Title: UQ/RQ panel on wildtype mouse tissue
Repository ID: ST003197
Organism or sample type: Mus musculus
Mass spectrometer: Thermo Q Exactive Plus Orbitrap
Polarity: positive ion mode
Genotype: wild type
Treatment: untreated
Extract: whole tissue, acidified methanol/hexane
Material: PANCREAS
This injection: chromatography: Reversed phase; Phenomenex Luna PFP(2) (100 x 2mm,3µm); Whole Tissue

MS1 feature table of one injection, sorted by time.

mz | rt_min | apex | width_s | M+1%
839.535 | 2.43 | 5.0e4 | 4 | -
834.500 | 2.43 | 2.0e4 | 2 | -
907.593 | 2.43 | 1.6e4 | 4 | -
835.528 | 2.43 | 1.6e4 | 2 | -
665.464 | 2.44 | 1.7e4 | 4 | -
844.611 | 2.44 | 1.7e4 | 4 | -
835.520 | 2.46 | 1.6e4 | 3 | -
890.583 | 2.47 | 1.9e4 | 3 | -
876.553 | 2.48 | 2.9e4 | 2 | 47
832.543 | 2.48 | 1.8e4 | 1 | -
765.526 | 2.48 | 1.6e4 | 2 | -
820.583 | 2.48 | 1.8e4 | 6 | -
884.534 | 2.50 | 2.1e4 | 52 | -
890.595 | 2.50 | 1.9e4 | 2 | -
764.511 | 2.50 | 2.1e4 | 9 | -
834.512 | 2.50 | 2.1e4 | 2 | -
864.532 | 2.50 | 1.6e4 | 5 | -
863.565 | 2.50 | 3.0e4 | 40 | -
813.684 | 2.50 | 2.7e4 | 8 | -
785.587 | 2.50 | 2.1e4 | 6 | -
852.498 | 2.51 | 2.4e4 | 5 | -
880.591 | 2.51 | 1.9e4 | 15 | -
787.619 | 2.52 | 3.0e4 | 13 | -
834.512 | 2.52 | 2.1e4 | 3 | -
844.618 | 2.53 | 2.0e4 | 1 | -
890.583 | 2.53 | 2.3e4 | 3 | -
832.536 | 2.54 | 1.7e4 | 2 | -
828.512 | 2.55 | 3.7e4 | 9 | -
600.502 | 2.55 | 1.7e4 | 48 | -
708.502 | 2.55 | 1.6e4 | 2 | -
831.563 | 2.55 | 1.9e4 | 27 | -
874.493 | 2.55 | 1.8e4 | 3 | -
844.479 | 2.55 | 1.6e4 | 6 | 55
820.597 | 2.56 | 1.9e4 | 2 | -
907.596 | 2.56 | 1.6e4 | 5 | -
878.588 | 2.56 | 2.0e4 | 2 | -
819.594 | 2.57 | 3.0e4 | 31 | -
931.527 | 2.57 | 1.6e4 | 14 | -
852.510 | 2.58 | 1.7e4 | 3 | -
862.537 | 2.58 | 1.6e4 | 3 | -
829.523 | 2.58 | 1.8e4 | 2 | -
813.695 | 2.58 | 2.7e4 | 2 | -
881.494 | 2.58 | 1.9e4 | 2 | -
815.678 | 2.59 | 2.5e4 | 1 | -
665.464 | 2.59 | 1.6e4 | 8 | -
772.576 | 2.60 | 4.8e4 | 14 | -
748.534 | 2.60 | 3.7e4 | 2 | -
813.683 | 2.60 | 2.8e4 | 3 | -
834.505 | 2.60 | 1.7e4 | 3 | -
844.468 | 2.60 | 1.7e4 | 1 | -
765.528 | 2.60 | 1.9e4 | 13 | -
874.482 | 2.60 | 2.3e4 | 19 | -
829.526 | 2.61 | 1.9e4 | 10 | -
907.596 | 2.61 | 1.7e4 | 10 | -
803.531 | 2.61 | 4.8e4 | 54 | -
852.502 | 2.61 | 2.4e4 | 6 | -
820.584 | 2.61 | 1.8e4 | 3 | -
798.533 | 2.63 | 2.5e4 | 4 | -
785.592 | 2.63 | 2.6e4 | 14 | -
813.697 | 2.63 | 2.5e4 | 2 | -
844.613 | 2.64 | 2.1e4 | 15 | -
732.546 | 2.64 | 3.5e4 | 3 | -
832.545 | 2.65 | 1.6e4 | 3 | -
787.615 | 2.65 | 2.9e4 | 3 | -
890.581 | 2.66 | 1.6e4 | 5 | -
876.561 | 2.66 | 3.4e4 | 29 | -
890.596 | 2.67 | 2.1e4 | 4 | -
864.530 | 2.67 | 1.6e4 | 2 | -
798.535 | 2.67 | 2.3e4 | 28 | -
834.504 | 2.67 | 2.3e4 | 3 | -
831.565 | 2.68 | 1.6e4 | 10 | -
878.574 | 2.68 | 1.9e4 | 9 | -
797.567 | 2.68 | 1.8e4 | 10 | -
731.617 | 2.69 | 4.5e4 | 2 | -
775.536 | 2.69 | 4.0e4 | 108 | -
813.685 | 2.69 | 2.7e4 | 6 | -
815.677 | 2.69 | 2.8e4 | 3 | -
732.562 | 2.70 | 3.1e4 | 3 | -
748.514 | 2.70 | 4.5e4 | 6 | -
764.514 | 2.71 | 2.4e4 | 8 | -
890.582 | 2.71 | 1.7e4 | 2 | -
852.496 | 2.72 | 2.1e4 | 3 | -
765.532 | 2.73 | 1.9e4 | 1 | -
741.530 | 2.73 | 2.2e4 | 7 | -
820.593 | 2.73 | 2.1e4 | 2 | -
832.535 | 2.73 | 1.7e4 | 7 | -
834.503 | 2.75 | 2.0e4 | 1 | -
830.560 | 2.76 | 2.6e4 | 12 | -
880.595 | 2.76 | 1.9e4 | 2 | -
815.679 | 2.77 | 2.6e4 | 2 | -
868.491 | 2.77 | 1.6e4 | 2 | -
748.535 | 2.77 | 3.8e4 | 2 | -
839.535 | 2.77 | 4.3e4 | 19 | -
864.519 | 2.77 | 1.6e4 | 2 | -
834.512 | 2.78 | 2.5e4 | 5 | -
886.549 | 2.78 | 2.3e4 | 76 | -
862.542 | 2.78 | 2.3e4 | 14 | -
773.595 | 2.78 | 1.6e4 | 9 | -
765.529 | 2.78 | 1.8e4 | 4 | -
759.608 | 2.79 | 2.8e4 | 10 | -
764.516 | 2.79 | 2.2e4 | 1 | -
820.587 | 2.80 | 2.1e4 | 3 | -
881.495 | 2.80 | 1.8e4 | 1 | -
907.593 | 2.80 | 1.6e4 | 2 | -
829.526 | 2.80 | 1.9e4 | 11 | -
839.537 | 2.80 | 3.7e4 | 1 | -
741.532 | 2.81 | 2.0e4 | 1 | -
878.586 | 2.81 | 1.8e4 | 1 | -
902.588 | 2.81 | 3.0e4 | 38 | -
785.595 | 2.81 | 2.2e4 | 4 | -
815.685 | 2.81 | 2.3e4 | 1 | -
844.613 | 2.81 | 1.6e4 | 9 | -
732.545 | 2.82 | 3.7e4 | 3 | -
708.500 | 2.82 | 1.7e4 | 1 | -
661.526 | 2.82 | 1.6e4 | 13 | -
764.522 | 2.82 | 2.4e4 | 4 | -
874.483 | 2.83 | 2.1e4 | 3 | -
813.695 | 2.83 | 2.4e4 | 3 | -
820.598 | 2.83 | 2.0e4 | 1 | -
797.557 | 2.84 | 1.6e4 | 1 | -
785.589 | 2.84 | 2.4e4 | 3 | -
731.616 | 2.85 | 4.8e4 | 34 | -
748.513 | 2.85 | 3.7e4 | 5 | -
765.529 | 2.86 | 1.8e4 | 9 | -
881.510 | 2.86 | 1.7e4 | 18 | -
829.537 | 2.86 | 1.6e4 | 2 | -
820.600 | 2.86 | 1.8e4 | 1 | -
890.584 | 2.87 | 1.9e4 | 9 | -
832.242 | 2.87 | 1.6e4 | 6 | -
733.562 | 2.88 | 1.9e4 | 35 | -
886.548 | 2.88 | 1.9e4 | 2 | -
878.569 | 2.88 | 1.6e4 | 3 | -
820.583 | 2.88 | 2.0e4 | 8 | -
834.520 | 2.88 | 1.8e4 | 2 | 83
732.548 | 2.89 | 3.6e4 | 1 | -
773.595 | 2.89 | 1.6e4 | 4 | -
852.507 | 2.90 | 1.6e4 | 2 | -
815.670 | 2.91 | 2.7e4 | 1 | -
878.571 | 2.91 | 1.6e4 | 10 | -
732.546 | 2.92 | 3.6e4 | 1 | -
844.621 | 2.92 | 2.1e4 | 2 | 50
722.508 | 2.92 | 1.6e4 | 7 | -
830.554 | 2.93 | 2.2e4 | 1 | -
931.528 | 2.93 | 1.6e4 | 53 | -
862.535 | 2.93 | 1.9e4 | 2 | -
863.562 | 2.94 | 2.3e4 | 50 | -
874.482 | 2.94 | 2.1e4 | 3 | -
813.685 | 2.94 | 2.9e4 | 8 | -
705.561 | 2.94 | 1.8e4 | 60 | -
815.672 | 2.95 | 2.8e4 | 4 | -
764.519 | 2.95 | 2.6e4 | 6 | -
890.597 | 2.95 | 1.7e4 | 2 | -
787.624 | 2.96 | 2.9e4 | 61 | -
814.530 | 2.97 | 3.4e4 | 80 | -
864.532 | 2.97 | 1.8e4 | 26 | -
744.278 | 2.99 | 1.6e4 | 2 | -
852.507 | 2.99 | 1.8e4 | 8 | -
890.579 | 3.00 | 1.6e4 | 3 | -
874.481 | 3.00 | 2.1e4 | 4 | -
875.501 | 3.00 | 1.6e4 | 35 | -
820.585 | 3.01 | 2.0e4 | 10 | -
764.523 | 3.02 | 2.5e4 | 8 | -
722.510 | 3.02 | 1.6e4 | 48 | -
880.592 | 3.04 | 1.6e4 | 10 | -
874.493 | 3.05 | 2.3e4 | 10 | -
765.528 | 3.06 | 2.1e4 | 12 | -
890.601 | 3.07 | 1.7e4 | 4 | -
844.612 | 3.08 | 1.6e4 | 13 | 57
829.527 | 3.08 | 1.6e4 | 6 | -
878.572 | 3.13 | 1.8e4 | 17 | -
874.498 | 3.15 | 1.8e4 | 4 | -
903.573 | 3.16 | 2.0e4 | 73 | -
874.481 | 3.16 | 1.9e4 | 10 | -
798.540 | 3.16 | 1.7e4 | 25 | -
815.686 | 3.18 | 2.3e4 | 7 | -
738.543 | 3.22 | 3.1e4 | 25 | 42
698.560 | 3.23 | 4.1e4 | 6 | 52
844.612 | 3.24 | 2.1e4 | 9 | -
822.595 | 3.26 | 1.6e4 | 25 | -
815.677 | 3.28 | 2.5e4 | 8 | -
861.534 | 3.28 | 1.9e4 | 45 | -
797.576 | 3.33 | 1.7e4 | 10 | -
874.491 | 3.34 | 2.1e4 | 9 | -
716.536 | 3.35 | 2.9e4 | 5 | -
843.679 | 3.35 | 1.7e4 | 3 | -
844.618 | 3.38 | 2.0e4 | 4 | -
765.543 | 3.38 | 1.9e4 | 8 | -
600.503 | 3.38 | 1.8e4 | 50 | -
881.494 | 3.38 | 1.7e4 | 9 | -
846.626 | 3.39 | 1.8e4 | 7 | -
846.610 | 3.40 | 1.7e4 | 6 | -
820.582 | 3.41 | 1.7e4 | 23 | -
874.483 | 3.43 | 1.8e4 | 7 | -
834.519 | 3.44 | 2.1e4 | 11 | -
809.576 | 3.44 | 1.6e4 | 10 | -
737.493 | 3.46 | 1.7e4 | 13 | -
805.556 | 3.49 | 1.6e4 | 10 | -
736.473 | 3.51 | 2.9e4 | 10 | -
773.585 | 3.51 | 2.6e4 | 46 | -
878.568 | 3.51 | 1.7e4 | 8 | -
864.544 | 3.51 | 1.6e4 | 7 | -
874.489 | 3.53 | 2.1e4 | 4 | -
736.489 | 3.53 | 2.1e4 | 21 | -
846.626 | 3.54 | 2.0e4 | 12 | -
834.531 | 3.58 | 1.6e4 | 11 | -
833.584 | 3.59 | 1.6e4 | 12 | -
844.622 | 3.65 | 1.8e4 | 6 | -
872.572 | 3.68 | 1.6e4 | 47 | -
874.512 | 3.70 | 2.4e4 | 23 | -
880.495 | 3.70 | 1.6e4 | 12 | -
736.587 | 3.71 | 1.7e4 | 21 | -
878.587 | 3.74 | 2.1e4 | 9 | -
863.565 | 3.77 | 2.3e4 | 12 | -
815.681 | 3.79 | 3.0e4 | 22 | -
813.683 | 3.79 | 2.9e4 | 51 | -
682.565 | 3.80 | 2.9e4 | 6 | 57
839.537 | 3.82 | 5.0e4 | 61 | -
877.561 | 3.83 | 2.1e4 | 44 | -
862.542 | 3.85 | 2.3e4 | 67 | -
863.559 | 3.85 | 2.3e4 | 12 | -
631.560 | 3.88 | 1.9e4 | 18 | -
720.575 | 3.89 | 2.8e4 | 20 | -
844.619 | 3.89 | 2.2e4 | 10 | 57
861.533 | 3.89 | 1.9e4 | 13 | -
864.644 | 3.90 | 1.8e4 | 7 | -
855.564 | 3.90 | 1.6e4 | 4 | -
902.574 | 3.91 | 5.0e4 | 11 | 38
813.675 | 3.91 | 4.2e4 | 6 | -
819.594 | 3.91 | 3.6e4 | 69 | -
626.521 | 3.91 | 3.4e4 | 69 | -
878.571 | 3.91 | 2.0e4 | 15 | -
798.542 | 3.91 | 1.8e4 | 20 | -
876.559 | 3.92 | 4.0e4 | 75 | -
854.575 | 3.92 | 3.7e4 | 17 | -
883.529 | 3.92 | 2.1e4 | 12 | -
868.525 | 3.92 | 2.0e4 | 15 | -
890.575 | 3.92 | 1.8e4 | 10 | -
856.575 | 3.94 | 2.1e4 | 9 | -
701.559 | 3.95 | 4.0e4 | 31 | -
623.503 | 3.95 | 4.0e4 | 12 | 51
653.545 | 3.95 | 3.7e4 | 25 | 52
655.566 | 3.95 | 2.3e4 | 19 | -
721.496 | 3.95 | 1.9e4 | 6 | -
721.594 | 3.95 | 1.7e4 | 7 | -
831.554 | 3.96 | 2.6e4 | 11 | -
847.614 | 3.97 | 1.9e4 | 18 | -
622.489 | 3.97 | 1.9e4 | 5 | -
621.482 | 3.97 | 1.8e4 | 6 | -
930.778 | 3.97 | 1.6e4 | 3 | -
773.591 | 3.98 | 5.0e4 | 17 | -
748.626 | 3.98 | 3.5e4 | 8 | -
611.540 | 3.98 | 3.4e4 | 15 | -
826.566 | 3.98 | 3.3e4 | 18 | -
788.919 | 3.98 | 3.0e4 | 13 | -
712.485 | 3.98 | 2.7e4 | 10 | -
774.619 | 3.99 | 5.0e4 | 3 | 44
743.548 | 3.99 | 4.6e4 | 21 | -
820.526 | 3.99 | 3.7e4 | 6 | 52
694.484 | 3.99 | 2.1e4 | 31 | -
900.554 | 3.99 | 2.1e4 | 16 | -
676.525 | 4.00 | 4.7e4 | 18 | -
782.809 | 4.00 | 4.7e4 | 11 | -
867.515 | 4.00 | 3.7e4 | 13 | -
819.581 | 4.00 | 2.9e4 | 7 | -
866.651 | 4.00 | 2.3e4 | 6 | -
720.596 | 4.00 | 2.1e4 | 3 | -
872.705 | 4.00 | 1.8e4 | 10 | -
697.483 | 4.00 | 1.7e4 | 14 | -
846.606 | 4.01 | 3.6e4 | 8 | -
954.784 | 4.01 | 3.5e4 | 12 | 63
682.634 | 4.01 | 2.5e4 | 2 | -
803.533 | 4.01 | 2.0e4 | 4 | -
712.495 | 4.01 | 2.0e4 | 5 | -
802.645 | 4.02 | 3.0e4 | 7 | -
864.640 | 4.02 | 2.2e4 | 14 | -
705.557 | 4.02 | 2.1e4 | 9 | -
839.631 | 4.03 | 5.1e4 | 9 | -
902.756 | 4.03 | 3.8e4 | 10 | 55
900.744 | 4.03 | 2.7e4 | 12 | 66
800.650 | 4.03 | 2.2e4 | 12 | -
866.664 | 4.04 | 3.5e4 | 6 | -
892.670 | 4.04 | 1.8e4 | 15 | -
835.603 | 4.05 | 4.4e4 | 10 | -
675.500 | 4.05 | 1.9e4 | 18 | -
886.754 | 4.05 | 1.8e4 | 10 | -
818.628 | 4.06 | 4.1e4 | 4 | -
717.540 | 4.06 | 3.4e4 | 12 | -
938.454 | 4.07 | 2.1e4 | 4 | -
606.966 | 4.07 | 1.6e4 | 6 | -
647.503 | 4.09 | 2.4e4 | 5 | -
908.555 | 4.09 | 2.4e4 | 4 | -
600.472 | 4.10 | 5.2e4 | 18 | -
693.527 | 4.10 | 4.9e4 | 10 | -
614.484 | 4.11 | 5.2e4 | 18 | -
649.492 | 4.11 | 3.0e4 | 14 | 53
717.554 | 4.11 | 3.0e4 | 12 | -
658.506 | 4.12 | 4.9e4 | 18 | -
621.437 | 4.12 | 3.7e4 | 40 | -
674.501 | 4.12 | 2.5e4 | 7 | -
625.393 | 4.12 | 2.5e4 | 4 | -
775.568 | 4.12 | 2.3e4 | 10 | -
697.503 | 4.12 | 2.2e4 | 12 | -
608.479 | 4.12 | 1.6e4 | 6 | -
906.544 | 4.13 | 4.6e4 | 4 | -
878.497 | 4.13 | 4.1e4 | 9 | -
606.462 | 4.13 | 3.4e4 | 6 | -
691.526 | 4.13 | 2.2e4 | 3 | -
710.501 | 4.13 | 1.7e4 | 6 | -
617.461 | 4.13 | 1.7e4 | 6 | -
665.003 | 4.14 | 3.0e4 | 5 | -
660.493 | 4.14 | 3.0e4 | 12 | -
635.988 | 4.14 | 2.8e4 | 10 | -
813.652 | 4.14 | 2.8e4 | 10 | -
610.500 | 4.14 | 2.7e4 | 11 | -
749.528 | 4.14 | 2.3e4 | 4 | -
800.570 | 4.14 | 2.0e4 | 7 | -
918.704 | 4.15 | 2.1e4 | 4 | -
751.563 | 4.16 | 4.8e4 | 5 | 64
670.518 | 4.16 | 3.7e4 | 16 | -
694.029 | 4.16 | 3.5e4 | 9 | -
710.592 | 4.16 | 3.2e4 | 10 | -
645.495 | 4.16 | 2.6e4 | 11 | -
659.507 | 4.16 | 2.5e4 | 8 | -
638.533 | 4.16 | 1.9e4 | 4 | -
803.607 | 4.16 | 1.8e4 | 2 | -
935.563 | 4.17 | 5.2e4 | 6 | -
689.524 | 4.17 | 2.9e4 | 6 | -
629.509 | 4.17 | 2.8e4 | 15 | -
864.658 | 4.17 | 2.6e4 | 9 | -
602.477 | 4.17 | 2.3e4 | 9 | -
608.475 | 4.17 | 2.2e4 | 6 | -
638.656 | 4.17 | 1.9e4 | 11 | -
611.512 | 4.17 | 1.8e4 | 6 | -
876.662 | 4.17 | 1.8e4 | 12 | -
765.066 | 4.18 | 5.0e4 | 12 | 84
606.471 | 4.18 | 4.2e4 | 8 | 60
643.526 | 4.18 | 3.6e4 | 23 | -
626.488 | 4.18 | 3.0e4 | 7 | -
699.515 | 4.18 | 1.8e4 | 4 | -
731.422 | 4.18 | 1.5e4 | 2 | -
709.501 | 4.19 | 5.1e4 | 26 | -
838.640 | 4.19 | 4.0e4 | 11 | -
707.528 | 4.19 | 3.7e4 | 10 | -
723.047 | 4.19 | 3.3e4 | 13 | -
781.086 | 4.19 | 2.9e4 | 11 | -
757.587 | 4.19 | 2.7e4 | 7 | -
802.616 | 4.19 | 2.0e4 | 12 | -
643.363 | 4.19 | 1.9e4 | 6 | -
884.674 | 4.19 | 1.8e4 | 5 | -
655.500 | 4.19 | 1.8e4 | 9 | -
866.648 | 4.19 | 1.8e4 | 6 | -
820.617 | 4.19 | 1.6e4 | 5 | -
708.027 | 4.19 | 1.6e4 | 12 | -
698.527 | 4.20 | 2.6e4 | 10 | -
763.603 | 4.20 | 2.4e4 | 4 | -
810.108 | 4.20 | 2.3e4 | 15 | -
923.608 | 4.20 | 2.0e4 | 6 | -
839.123 | 4.20 | 1.8e4 | 9 | -
920.695 | 4.20 | 1.8e4 | 10 | -
819.609 | 4.20 | 1.6e4 | 5 | -
612.506 | 4.21 | 5.2e4 | 15 | 41
616.465 | 4.21 | 3.5e4 | 28 | -
752.071 | 4.21 | 3.5e4 | 12 | -
645.510 | 4.21 | 2.6e4 | 7 | -
633.992 | 4.21 | 2.1e4 | 12 | -
868.143 | 4.21 | 1.6e4 | 12 | -
707.023 | 4.22 | 5.2e4 | 12 | -
656.530 | 4.22 | 4.9e4 | 10 | -
730.409 | 4.22 | 4.5e4 | 6 | -
693.541 | 4.22 | 4.4e4 | 7 | -
688.526 | 4.22 | 4.3e4 | 14 | -
640.546 | 4.22 | 3.5e4 | 15 | -
852.642 | 4.22 | 3.4e4 | 8 | -
704.529 | 4.22 | 2.3e4 | 6 | -
829.591 | 4.22 | 2.2e4 | 4 | -
956.732 | 4.22 | 2.1e4 | 14 | -
626.497 | 4.22 | 2.1e4 | 10 | -
818.609 | 4.22 | 1.8e4 | 3 | -
860.673 | 4.22 | 1.7e4 | 5 | -
666.564 | 4.22 | 1.6e4 | 4 | -
952.704 | 4.22 | 1.6e4 | 6 | -
828.576 | 4.22 | 1.6e4 | 6 | -
601.475 | 4.23 | 3.1e4 | 20 | -
674.523 | 4.23 | 3.0e4 | 8 | -
851.633 | 4.23 | 2.9e4 | 7 | 61
755.555 | 4.23 | 2.0e4 | 4 | -
767.522 | 4.23 | 1.9e4 | 6 | -
712.571 | 4.23 | 1.8e4 | 4 | -
776.578 | 4.24 | 2.6e4 | 6 | -
750.545 | 4.24 | 2.4e4 | 9 | -
805.535 | 4.24 | 2.2e4 | 4 | -
852.115 | 4.24 | 2.0e4 | 4 | -
618.480 | 4.24 | 1.9e4 | 7 | -
615.588 | 4.24 | 1.7e4 | 13 | 55
926.691 | 4.24 | 1.7e4 | 5 | -
929.695 | 4.24 | 1.6e4 | 4 | -
887.658 | 4.24 | 1.6e4 | 3 | -
675.517 | 4.25 | 4.8e4 | 3 | -
772.622 | 4.25 | 4.0e4 | 8 | -
823.106 | 4.25 | 3.1e4 | 10 | 29
